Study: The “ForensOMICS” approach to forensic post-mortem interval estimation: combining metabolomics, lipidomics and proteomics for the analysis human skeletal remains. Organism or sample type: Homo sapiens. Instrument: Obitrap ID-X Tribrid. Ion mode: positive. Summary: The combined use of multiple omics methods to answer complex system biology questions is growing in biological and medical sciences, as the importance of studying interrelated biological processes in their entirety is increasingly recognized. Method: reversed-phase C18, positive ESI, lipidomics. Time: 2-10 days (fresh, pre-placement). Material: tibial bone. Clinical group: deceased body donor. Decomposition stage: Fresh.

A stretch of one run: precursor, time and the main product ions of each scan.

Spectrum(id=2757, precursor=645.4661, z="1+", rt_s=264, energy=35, msms={89.0595: 39, 184.0728: 17, 207.1476: 19, 247.1092: 19, 335.2187: 100, 353.2772: 17, 391.2470: 26, 440.4523: 17, 448.1787: 17, 501.9627: 21, 619.7402: 17})

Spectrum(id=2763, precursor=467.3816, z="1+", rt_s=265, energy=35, msms={71.0854: 100, 72.0886: 65, 78.9912: 67, 85.9978: 55, 89.0593: 58, 103.0327: 55, 133.0857: 63, 168.0325: 55, 185.0935: 58, 259.9221: 52, 324.8816: 57, 405.7960: 59, 419.4506: 59, 467.3746: 78})

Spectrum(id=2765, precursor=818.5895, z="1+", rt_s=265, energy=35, msms={89.0595: 3, 89.9991: 3, 111.9927: 4, 124.9996: 8, 126.9231: 4, 128.8721: 4, 133.0858: 7, 163.0981: 5, 184.0730: 100, 194.8717: 5, 224.0117: 6, 565.6945: 7, 595.1143: 7, 600.9187: 7, 664.3405: 7, 784.5903: 7, 818.5922: 21})

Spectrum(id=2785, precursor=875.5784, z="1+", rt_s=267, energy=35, msms={104.1000: 3, 160.0644: 4, 246.8249: 5, 415.3525: 6, 457.2719: 100, 811.1571: 6})

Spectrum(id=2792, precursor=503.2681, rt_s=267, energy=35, msms={106.0921: 18, 124.0110: 17, 201.1160: 35, 217.1110: 18, 219.1259: 37, 251.0462: 34, 294.1481: 18, 304.8521: 18, 307.1092: 32, 323.1528: 32, 331.1220: 23, 349.1328: 90, 367.1442: 17, 377.8721: 17, 391.2050: 35, 447.2673: 22, 485.3385: 19, 503.2678: 100})

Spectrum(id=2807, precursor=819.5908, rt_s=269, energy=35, msms={99.1186: 5, 102.0338: 7, 103.9753: 6, 125.8635: 7, 126.8838: 7, 130.9827: 9, 131.9610: 7, 184.0730: 100, 185.0761: 18, 214.1432: 9, 261.1835: 10, 316.9587: 12, 375.2205: 10, 377.2676: 12, 819.5929: 34})

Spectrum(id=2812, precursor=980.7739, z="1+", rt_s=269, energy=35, msms={103.8855: 27, 109.1078: 28, 114.0863: 31, 175.2142: 39, 565.7746: 62, 615.4988: 100, 620.4679: 49})

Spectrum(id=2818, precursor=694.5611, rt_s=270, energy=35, msms={82.1093: 31, 97.9724: 33, 117.9351: 31, 132.8253: 36, 133.0851: 36, 273.2494: 32, 280.1597: 31, 293.2098: 79, 305.9755: 30, 306.2695: 34, 339.2883: 98, 367.2454: 41, 386.1853: 35, 631.4927: 100})

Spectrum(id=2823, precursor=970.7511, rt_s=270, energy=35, msms={102.9977: 54, 116.1151: 57, 140.0917: 65, 172.9882: 75, 180.9478: 75, 367.4506: 94, 387.7213: 91, 406.3742: 99, 475.2518: 100})

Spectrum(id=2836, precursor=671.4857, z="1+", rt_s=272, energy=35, msms={89.0595: 4, 133.0851: 2, 166.8458: 2, 279.1578: 2, 333.2034: 6, 339.2898: 3, 389.2299: 2, 454.0222: 2, 583.3973: 12, 618.5117: 3, 671.4855: 100})

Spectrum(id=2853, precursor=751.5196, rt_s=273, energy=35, msms={93.0857: 3, 130.9252: 5, 184.0731: 6, 209.8960: 6, 344.3331: 6, 491.9879: 7, 511.1283: 7, 662.1503: 7, 698.3752: 6, 748.4138: 8, 751.5170: 100})

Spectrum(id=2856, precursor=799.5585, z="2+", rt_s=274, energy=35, msms={133.0858: 4, 147.3484: 2, 147.3578: 4, 147.3690: 2, 147.3778: 1, 156.7949: 1, 157.2640: 1, 173.4629: 8, 177.1122: 2, 184.0733: 100, 220.1282: 1, 547.4739: 2, 700.4272: 1, 746.4882: 1, 1093.6938: 1, 1253.5905: 2, 1435.2792: 1, 1575.3840: 2})

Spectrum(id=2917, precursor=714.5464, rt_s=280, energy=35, msms={89.0602: 70, 283.2649: 100, 333.6555: 55, 547.4728: 96})

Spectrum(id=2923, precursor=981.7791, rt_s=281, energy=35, msms={153.9382: 67, 168.9609: 71, 202.8713: 77, 223.0576: 93, 316.7143: 81, 534.9179: 89, 565.7194: 100, 734.3663: 99, 916.0436: 88})

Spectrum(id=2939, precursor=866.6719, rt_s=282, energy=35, msms={102.1412: 36, 104.9086: 32, 133.0855: 100, 155.1595: 43, 158.0411: 51, 172.8887: 49, 283.0596: 56, 301.8491: 56, 431.9037: 61, 615.4948: 63, 637.4294: 60})

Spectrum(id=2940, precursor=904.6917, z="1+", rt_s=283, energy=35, msms={114.0034: 57, 114.8386: 62, 133.0859: 75, 159.1075: 70, 176.9380: 93, 198.8527: 79, 201.8378: 67, 262.0243: 83, 347.1043: 98, 411.3976: 90, 432.5258: 87, 433.9550: 82, 442.7191: 93, 513.6623: 100, 874.5840: 98, 901.5749: 93})

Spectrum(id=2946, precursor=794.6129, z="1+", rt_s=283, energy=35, msms={93.0698: 34, 97.1011: 43, 109.1009: 32, 110.9057: 27, 125.0960: 42, 178.0825: 35, 182.9199: 33, 183.9586: 39, 184.0734: 68, 227.1275: 62, 227.1999: 100, 261.2202: 56, 293.2112: 66, 345.3392: 43, 451.3036: 43, 467.3735: 52, 505.3521: 90, 509.3817: 62, 545.4541: 49, 715.5477: 78, 761.5638: 55})

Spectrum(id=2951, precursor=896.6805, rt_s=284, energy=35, msms={93.0696: 39, 95.0853: 62, 99.9697: 26, 107.0854: 39, 109.9182: 33, 119.8792: 30, 148.1035: 39, 221.2012: 45, 275.1994: 44, 380.7717: 48, 579.3885: 100, 581.4062: 86, 601.5212: 88, 617.5091: 59})

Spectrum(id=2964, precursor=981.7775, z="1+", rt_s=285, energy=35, msms={107.0850: 27, 109.1010: 80, 121.1008: 37, 133.1008: 39, 223.1414: 36, 227.1272: 44, 274.6980: 37, 277.2165: 100, 344.1828: 44, 386.3031: 39, 429.1337: 41, 487.3482: 38, 495.5355: 39, 507.3689: 82, 524.0550: 37, 547.3990: 42, 567.4755: 40, 573.4891: 65, 577.1013: 41, 582.6520: 42, 589.4842: 76, 615.5005: 60, 617.5094: 100, 741.5323: 41})

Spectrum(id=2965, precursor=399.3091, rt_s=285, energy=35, msms={68.9566: 1, 88.9009: 1, 111.0442: 2, 157.9097: 1, 208.1454: 2, 296.2941: 2, 317.6791: 2, 399.3082: 100})

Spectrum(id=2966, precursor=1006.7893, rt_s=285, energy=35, msms={111.0359: 35, 121.9426: 30, 212.1946: 49, 223.9574: 45, 242.0784: 45, 275.2014: 73, 277.2159: 46, 293.2108: 58, 414.9574: 45, 419.3082: 49, 461.2733: 49, 461.3484: 50, 521.0289: 47, 664.3778: 51, 676.5206: 64, 722.4924: 100, 831.4291: 53})

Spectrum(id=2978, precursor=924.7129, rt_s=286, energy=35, msms={95.0853: 99, 96.1282: 39, 97.1010: 37, 104.9005: 38, 105.9653: 44, 116.9743: 44, 121.1009: 100, 123.1169: 58, 131.0850: 58, 131.1544: 51, 133.0860: 98, 137.0963: 62, 216.1784: 71, 270.2223: 71, 277.2160: 85, 293.2101: 88, 324.8536: 75, 334.3313: 73, 423.7128: 90, 426.0282: 67, 514.1717: 77, 544.0473: 73, 561.4496: 87})

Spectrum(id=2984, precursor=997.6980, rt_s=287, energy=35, msms={107.1044: 1, 110.8541: 1, 110.8578: 2, 119.0846: 1, 168.8423: 1, 227.1548: 1, 249.8070: 1, 252.9063: 1, 265.0369: 1, 338.3032: 1, 378.7126: 1, 460.8401: 2, 616.4981: 2, 644.4628: 2, 779.3429: 1, 794.7623: 2, 897.6069: 2, 907.6973: 2, 921.0236: 1, 955.9551: 1, 997.6981: 100})

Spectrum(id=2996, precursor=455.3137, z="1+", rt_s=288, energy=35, msms={121.1527: 1, 132.9464: 1, 280.8060: 1, 315.1565: 2, 455.3135: 100})

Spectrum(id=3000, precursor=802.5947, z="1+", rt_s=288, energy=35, msms={109.1011: 2, 124.9997: 6, 184.0732: 100, 185.0762: 1, 227.1264: 1, 664.0157: 1, 734.5630: 3, 784.5851: 27, 802.5851: 23})

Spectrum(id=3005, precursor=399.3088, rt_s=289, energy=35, msms={129.0543: 1, 231.0841: 1, 245.2538: 1, 277.2683: 1, 277.8599: 1, 298.8922: 1, 318.8444: 2, 393.2944: 1, 399.3081: 100})

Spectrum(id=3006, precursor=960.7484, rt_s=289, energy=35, msms={104.0408: 34, 109.1011: 63, 121.1009: 62, 133.0862: 44, 135.8248: 40, 149.1320: 49, 151.1115: 57, 191.8008: 43, 250.8867: 47, 275.2013: 49, 277.2166: 82, 293.2110: 100, 434.9756: 54, 448.7398: 48, 488.4539: 62, 514.3759: 50, 613.4855: 63, 629.4772: 68, 704.4822: 88, 907.7027: 70})

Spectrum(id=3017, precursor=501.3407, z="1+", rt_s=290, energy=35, msms={85.8852: 3, 232.1192: 2, 310.0331: 2, 319.1356: 4, 337.2876: 2, 443.3358: 3, 451.3119: 2, 501.3396: 100})

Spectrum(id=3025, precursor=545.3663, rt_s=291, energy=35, msms={155.8174: 2, 328.8633: 3, 487.3617: 4, 545.3654: 100})

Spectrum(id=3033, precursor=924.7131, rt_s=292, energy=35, msms={95.0490: 32, 95.0854: 100, 97.1009: 27, 102.8766: 29, 105.0696: 39, 107.0853: 39, 109.1010: 80, 120.9647: 35, 121.1012: 50, 147.1168: 38, 150.0619: 43, 175.1645: 41, 233.7916: 50, 277.2151: 61, 293.2111: 58, 349.7033: 54, 374.2583: 46, 492.2279: 50, 561.4516: 70, 904.2300: 64})

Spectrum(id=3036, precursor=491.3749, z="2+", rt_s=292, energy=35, msms={103.4363: 4, 120.5613: 3, 133.0856: 4, 141.6924: 4, 143.2840: 5, 145.0749: 4, 147.3124: 5, 147.3301: 4, 147.3397: 4, 147.3502: 8, 147.3586: 17, 147.3686: 7, 147.3792: 7, 164.9211: 5, 173.4571: 25, 173.4665: 11, 195.7496: 5, 196.3072: 5, 197.2826: 5, 211.9106: 6, 233.4045: 5, 240.1074: 4, 356.8500: 8, 428.2050: 5, 484.4594: 5, 493.3134: 100, 493.3886: 26, 576.2986: 6})

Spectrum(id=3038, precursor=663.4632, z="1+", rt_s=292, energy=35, msms={89.1193: 2, 171.8385: 2, 188.2396: 2, 318.2425: 2, 327.0784: 4, 383.1427: 5, 439.2048: 6, 469.3962: 2, 495.2679: 9, 551.3307: 6, 607.3916: 7, 663.4675: 100})

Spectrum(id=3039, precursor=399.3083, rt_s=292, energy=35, msms={101.0592: 3, 261.0470: 2, 300.8358: 3, 339.1756: 2, 356.7398: 2, 375.9510: 2, 397.0361: 2, 399.3080: 100})

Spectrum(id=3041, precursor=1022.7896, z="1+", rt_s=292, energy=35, msms={99.1088: 52, 107.0852: 65, 122.0546: 67, 161.8116: 89, 203.9623: 90, 209.0137: 82, 288.7298: 98, 300.9648: 100, 361.7325: 96, 510.6841: 91})

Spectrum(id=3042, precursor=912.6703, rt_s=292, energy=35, msms={95.0854: 96, 109.1008: 80, 112.8713: 46, 139.9148: 63, 148.1041: 66, 155.1783: 68, 205.8021: 67, 293.1613: 79, 379.3832: 81, 391.4669: 83, 432.0723: 84, 547.4655: 100, 601.5150: 95})

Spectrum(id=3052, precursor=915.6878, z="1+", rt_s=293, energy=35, msms={186.7790: 2, 309.7924: 2, 353.2301: 4, 360.7029: 2, 485.2387: 2, 585.4503: 5, 619.4576: 2, 645.4717: 7, 661.4671: 6, 714.7778: 2, 810.4833: 2, 915.6889: 100})

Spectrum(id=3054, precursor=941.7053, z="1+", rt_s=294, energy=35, msms={95.0852: 3, 146.0710: 4, 273.8171: 4, 286.7413: 4, 403.1720: 4, 409.1356: 5, 634.5198: 5, 687.4798: 6, 801.8886: 5, 853.6194: 7, 941.7018: 100})

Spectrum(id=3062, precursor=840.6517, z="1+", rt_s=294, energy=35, msms={95.0853: 34, 97.1010: 26, 107.0851: 35, 109.1010: 48, 135.0566: 26, 138.9676: 30, 161.1327: 30, 163.0018: 29, 175.8584: 32, 189.1123: 37, 227.1276: 98, 227.2005: 67, 301.9112: 31, 339.2890: 57, 350.8802: 30, 361.3537: 39, 446.8588: 34, 483.3665: 49, 509.3827: 49, 521.3470: 72, 523.3604: 48, 593.8855: 38, 617.5107: 58, 787.5994: 43, 840.6541: 100})

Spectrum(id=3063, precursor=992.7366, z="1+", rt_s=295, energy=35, msms={98.0002: 31, 109.1008: 40, 119.0849: 48, 121.1010: 38, 133.0863: 36, 133.1003: 43, 135.1166: 57, 163.1115: 53, 168.1134: 49, 211.1467: 56, 293.2107: 100, 365.1720: 54, 446.7767: 55, 587.4661: 65, 798.1761: 57, 839.6738: 61})

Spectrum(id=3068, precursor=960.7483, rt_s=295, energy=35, msms={107.1021: 27, 109.1017: 28, 110.0623: 22, 111.0840: 32, 119.0853: 30, 134.0086: 29, 161.1314: 39, 241.2898: 49, 254.3123: 48, 293.2108: 100, 425.8387: 54, 450.9325: 42, 615.5004: 75, 629.4766: 83, 645.4714: 70, 648.4873: 53, 675.7952: 53, 703.4742: 53, 769.2031: 55, 907.6977: 74})

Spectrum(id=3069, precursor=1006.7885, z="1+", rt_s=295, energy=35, msms={116.0474: 30, 121.1012: 33, 133.0857: 100, 136.9406: 28, 142.0707: 30, 157.1569: 39, 226.2872: 45, 277.0004: 45, 286.1568: 45, 293.2110: 49, 388.2976: 50, 543.3929: 41, 545.3820: 65, 550.2302: 42, 572.5369: 44})

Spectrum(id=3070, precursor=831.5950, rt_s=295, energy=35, msms={115.8555: 3, 184.0734: 9, 239.2843: 5, 328.0894: 6, 382.8382: 5, 402.1689: 6, 486.7922: 5, 831.5933: 100})

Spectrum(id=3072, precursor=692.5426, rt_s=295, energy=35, msms={82.9425: 8, 83.8674: 8, 89.0189: 8, 118.0688: 8, 124.9996: 14, 184.0731: 100, 185.0763: 11, 188.9104: 9, 469.2310: 9, 561.1831: 9, 561.3064: 8, 613.9658: 9})

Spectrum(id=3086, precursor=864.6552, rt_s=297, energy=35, msms={93.0698: 60, 95.0853: 56, 102.9177: 29, 105.0697: 28, 127.0616: 31, 133.0858: 73, 133.1543: 33, 135.1167: 40, 196.1461: 44, 203.1616: 45, 227.1272: 58, 261.2209: 65, 293.2111: 88, 391.3496: 46, 519.3306: 77, 537.3398: 79, 547.3625: 100, 551.3977: 54, 563.3580: 77, 599.5040: 95, 631.4938: 61, 735.4028: 48, 808.4570: 45})

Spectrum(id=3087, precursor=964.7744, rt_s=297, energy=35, msms={99.0809: 28, 133.0858: 100, 167.9109: 51, 189.8307: 49, 304.3727: 51, 364.6712: 47, 589.4817: 52, 631.4883: 59, 888.4744: 60})

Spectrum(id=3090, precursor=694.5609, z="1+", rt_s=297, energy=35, msms={88.9752: 26, 102.1028: 24, 127.9682: 24, 275.2012: 40, 290.1931: 26, 293.2114: 29, 300.3714: 30, 339.2902: 75, 367.2484: 40, 403.1632: 25, 482.0107: 32, 613.4851: 31, 631.4930: 100, 694.5627: 47})

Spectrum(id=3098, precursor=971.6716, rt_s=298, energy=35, msms={113.8713: 9, 220.9371: 17, 226.0142: 14, 233.0386: 14, 277.2158: 16, 333.9372: 13, 608.4854: 17, 719.7596: 14, 769.1891: 15, 969.1177: 14, 971.6716: 100})

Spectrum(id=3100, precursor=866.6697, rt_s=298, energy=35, msms={93.0697: 52, 93.1058: 40, 95.0853: 64, 107.0850: 43, 121.1009: 44, 133.0860: 100, 210.9899: 62, 307.0335: 69, 319.8600: 62, 521.3479: 71, 650.6800: 68})

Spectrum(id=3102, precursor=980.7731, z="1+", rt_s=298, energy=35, msms={100.1317: 27, 109.1010: 87, 111.9360: 34, 111.9795: 32, 112.0514: 31, 123.8312: 36, 135.1170: 45, 176.0629: 42, 184.9619: 39, 197.8167: 41, 201.8823: 41, 232.0892: 46, 277.2171: 77, 290.7361: 50, 293.2101: 100, 411.4191: 48, 493.3874: 81, 605.4748: 67, 615.5002: 72})

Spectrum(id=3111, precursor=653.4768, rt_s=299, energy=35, msms={140.8454: 8, 261.0225: 8, 350.2591: 9, 391.6634: 8, 578.5572: 8, 590.4832: 17, 653.4750: 100})

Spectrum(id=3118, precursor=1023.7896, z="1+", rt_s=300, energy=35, msms={155.1981: 81, 192.0737: 78, 196.9233: 73, 213.2681: 87, 351.0315: 93, 413.7704: 97, 434.0194: 86, 466.9630: 83, 488.1849: 77, 494.4700: 90, 495.3348: 95, 647.4882: 87, 663.0391: 98, 874.8335: 92, 990.5665: 100})
